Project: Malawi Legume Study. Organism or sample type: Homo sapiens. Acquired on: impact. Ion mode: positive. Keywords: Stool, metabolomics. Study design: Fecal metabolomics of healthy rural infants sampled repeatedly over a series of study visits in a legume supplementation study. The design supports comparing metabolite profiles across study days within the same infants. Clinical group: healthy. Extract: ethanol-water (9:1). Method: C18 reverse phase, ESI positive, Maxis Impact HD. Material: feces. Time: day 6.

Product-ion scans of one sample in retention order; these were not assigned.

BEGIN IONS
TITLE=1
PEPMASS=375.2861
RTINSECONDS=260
95.092 15
147.117 14
149.060 35
207.133 15
215.176 15
253.196 14
357.275 100
358.280 13
362.018 17
373.251 23
END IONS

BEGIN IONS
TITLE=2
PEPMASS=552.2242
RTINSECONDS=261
89.058 54
102.069 38
124.079 48
133.085 100
146.093 49
177.111 52
395.218 41
413.231 64
493.191 45
529.210 82
END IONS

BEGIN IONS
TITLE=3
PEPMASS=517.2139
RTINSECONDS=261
81.930 12
89.058 27
102.066 28
123.084 13
133.085 30
142.939 100
177.112 19
357.273 14
515.411 17
517.211 76
END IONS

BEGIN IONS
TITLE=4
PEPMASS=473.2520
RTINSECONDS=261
98.978 4
147.116 7
149.130 6
163.146 5
201.166 6
357.223 4
357.277 100
358.280 22
375.286 6
451.862 5
END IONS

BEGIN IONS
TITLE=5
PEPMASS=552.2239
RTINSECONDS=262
89.060 30
102.067 19
133.085 36
177.110 28
413.233 40
431.244 16
493.186 21
511.192 25
529.208 100
530.217 19
END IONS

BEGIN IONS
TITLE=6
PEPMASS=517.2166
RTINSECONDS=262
80.054 10
87.043 10
89.059 13
102.067 16
133.087 15
142.939 86
146.086 10
166.084 11
514.394 21
517.218 100
END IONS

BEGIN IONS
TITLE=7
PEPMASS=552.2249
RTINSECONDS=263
89.058 28
133.087 16
395.220 33
413.232 54
431.244 19
493.190 25
511.197 31
512.200 14
529.208 100
530.211 38
END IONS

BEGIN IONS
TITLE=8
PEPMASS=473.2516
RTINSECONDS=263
135.115 5
149.133 12
161.131 12
193.123 4
215.181 4
243.210 5
289.212 7
357.277 100
358.279 21
359.283 5
END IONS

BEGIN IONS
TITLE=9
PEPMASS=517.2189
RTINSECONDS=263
80.054 12
87.046 13
89.058 20
133.086 20
142.935 100
155.097 7
208.087 7
332.947 7
458.913 8
517.216 52
END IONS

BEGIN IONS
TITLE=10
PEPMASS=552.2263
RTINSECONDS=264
89.061 7
395.224 12
413.236 17
414.235 9
431.243 8
493.184 18
511.200 12
529.209 100
530.210 20
552.221 8
END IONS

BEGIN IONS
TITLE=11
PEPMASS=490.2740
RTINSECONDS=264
133.086 18
149.056 16
195.134 12
199.117 11
357.276 100
358.274 32
392.310 67
467.726 13
471.352 12
483.255 11
END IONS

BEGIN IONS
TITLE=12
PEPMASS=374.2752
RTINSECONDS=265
135.114 19
159.116 23
161.133 17
187.150 14
195.140 14
337.251 17
355.258 100
356.270 36
357.276 26
374.272 18
END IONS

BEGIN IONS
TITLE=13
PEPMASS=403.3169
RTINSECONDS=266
129.090 13
145.103 12
173.135 12
175.144 10
213.162 9
227.177 12
367.297 22
385.307 100
386.309 39
403.317 52
END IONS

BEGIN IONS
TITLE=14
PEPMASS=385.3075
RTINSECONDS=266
95.087 12
119.086 8
121.101 12
147.114 13
159.115 12
171.119 10
197.132 8
227.180 12
367.297 18
385.307 100
END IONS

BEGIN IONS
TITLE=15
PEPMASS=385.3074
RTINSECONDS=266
107.084 17
133.100 10
135.116 14
145.103 10
148.121 9
159.117 14
323.274 18
349.287 13
367.293 16
385.306 100
END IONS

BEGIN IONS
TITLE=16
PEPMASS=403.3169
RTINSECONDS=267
145.101 12
161.132 7
171.114 9
173.133 7
213.160 9
349.285 12
367.295 13
385.307 100
386.311 21
403.318 51
END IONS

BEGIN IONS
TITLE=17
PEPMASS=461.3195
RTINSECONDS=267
123.043 14
124.078 9
128.119 9
162.112 9
331.220 10
371.271 9
375.961 9
380.653 10
459.238 9
461.322 100
END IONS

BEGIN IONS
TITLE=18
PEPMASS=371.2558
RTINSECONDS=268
125.096 8
147.115 7
159.121 12
163.112 6
213.165 13
335.229 11
353.250 24
354.242 10
355.261 13
371.255 100
END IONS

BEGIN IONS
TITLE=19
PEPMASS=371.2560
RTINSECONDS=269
159.118 4
183.118 4
197.132 5
213.164 4
259.169 5
335.233 5
353.246 21
354.252 8
355.263 5
371.255 100
END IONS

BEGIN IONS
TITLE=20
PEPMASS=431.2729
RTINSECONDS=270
127.016 4
183.120 7
193.085 4
233.084 4
285.061 5
375.271 5
392.131 4
400.214 4
429.259 58
431.274 100
END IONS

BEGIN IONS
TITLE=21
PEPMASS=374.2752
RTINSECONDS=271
145.100 7
159.115 6
213.163 7
239.179 9
245.152 8
254.200 7
337.250 6
355.260 100
356.264 28
374.275 10
END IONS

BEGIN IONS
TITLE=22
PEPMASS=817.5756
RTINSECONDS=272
213.162 4
337.251 4
355.261 100
356.264 25
373.271 69
374.274 17
391.283 7
799.567 10
800.572 5
817.577 32
END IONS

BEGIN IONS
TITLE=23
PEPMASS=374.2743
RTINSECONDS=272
145.100 5
159.116 6
199.146 5
213.163 6
239.178 9
245.152 9
254.201 6
355.261 100
356.264 28
374.275 10
END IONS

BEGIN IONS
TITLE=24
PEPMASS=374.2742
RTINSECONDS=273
145.101 7
199.146 6
213.163 9
227.178 7
239.178 9
245.151 8
254.201 7
355.261 100
356.264 28
374.274 8
END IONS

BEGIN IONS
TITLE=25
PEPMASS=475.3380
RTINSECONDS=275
188.010 6
216.061 7
217.043 7
337.096 8
357.287 8
362.026 8
368.657 7
404.195 8
431.272 11
475.337 100
END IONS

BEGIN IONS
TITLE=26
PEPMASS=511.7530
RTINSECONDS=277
291.036 9
339.292 8
481.085 35
491.242 9
491.748 11
500.156 9
500.245 100
500.702 9
500.745 47
501.251 20
END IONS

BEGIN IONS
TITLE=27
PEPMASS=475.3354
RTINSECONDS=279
105.032 6
124.055 6
263.194 6
336.119 6
357.279 13
415.087 6
470.100 7
472.302 8
472.860 8
475.337 100
END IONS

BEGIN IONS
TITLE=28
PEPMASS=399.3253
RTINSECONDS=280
109.102 20
135.120 20
227.179 12
253.188 22
271.214 12
281.225 15
336.158 13
363.303 15
381.312 100
382.313 44
END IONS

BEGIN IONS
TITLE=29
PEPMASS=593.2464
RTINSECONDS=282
303.168 30
343.163 100
344.166 16
413.234 19
465.212 19
468.252 17
555.250 19
590.299 49
591.206 16
591.307 62
END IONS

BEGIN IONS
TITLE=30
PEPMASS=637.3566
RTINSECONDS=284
86.096 44
146.058 53
170.157 20
196.134 27
256.968 29
259.144 60
274.986 22
440.216 100
441.216 75
637.349 55
END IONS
